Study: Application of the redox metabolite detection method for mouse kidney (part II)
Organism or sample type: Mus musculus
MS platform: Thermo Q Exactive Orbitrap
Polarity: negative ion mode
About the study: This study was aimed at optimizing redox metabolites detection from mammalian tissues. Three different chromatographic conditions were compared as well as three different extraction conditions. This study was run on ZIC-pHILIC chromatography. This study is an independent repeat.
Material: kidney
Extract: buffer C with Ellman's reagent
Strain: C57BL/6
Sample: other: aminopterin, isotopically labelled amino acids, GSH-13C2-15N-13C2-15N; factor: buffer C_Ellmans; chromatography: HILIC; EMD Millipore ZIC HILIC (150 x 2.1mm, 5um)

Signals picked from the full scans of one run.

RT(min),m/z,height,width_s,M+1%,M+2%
20.02,456.834,5.3e5,9,-,-
20.02,522.806,4.5e5,9,5,7
20.02,628.773,3.9e5,9,12,4
20.02,856.678,2.2e5,7,-,-
20.02,750.713,2.0e5,7,-,-
20.02,701.752,1.5e5,6,-,-
20.02,689.743,1.3e5,6,-,-
20.02,191.020,1.3e5,21,-,-
20.02,962.643,1.3e5,6,-,-
20.02,656.755,1.0e5,6,35,-
20.02,583.776,8.2e4,6,-,-
20.02,762.723,8.0e4,6,-,-
20.02,195.906,7.8e4,12,-,-
20.05,72.970,9.4e5,7,-,-
20.05,94.993,8.1e5,24,-,-
20.05,363.860,2.9e5,6,16,-
20.05,644.746,2.1e5,7,32,16
20.05,603.772,1.2e5,5,-,-
20.05,383.856,1.2e5,9,25,-
20.05,611.761,1.0e5,6,24,-
20.05,697.730,7.7e4,7,-,-
20.05,328.888,7.6e4,11,-,-
20.05,417.344,7.4e4,6,-,-
20.05,388.868,7.1e4,8,-,-
20.07,424.829,2.1e5,6,23,-
20.07,538.780,2.8e5,7,-,-
20.07,472.808,2.7e5,8,-,-
20.07,371.847,1.5e5,7,16,-
20.07,578.774,1.5e5,9,16,-
20.07,222.924,1.5e5,13,-,-
20.07,594.748,1.4e5,6,21,33
20.07,872.652,1.3e5,7,-,-
20.07,766.687,1.1e5,7,-,-
20.07,368.842,9.5e4,7,-,-
20.07,599.750,7.8e4,3,-,-
20.07,485.798,7.4e4,4,-,-
20.07,591.763,7.4e4,7,-,-
20.09,432.816,6.5e5,9,8,12
20.09,660.720,1.4e5,6,31,34
20.10,143.108,8.9e5,7,-,-
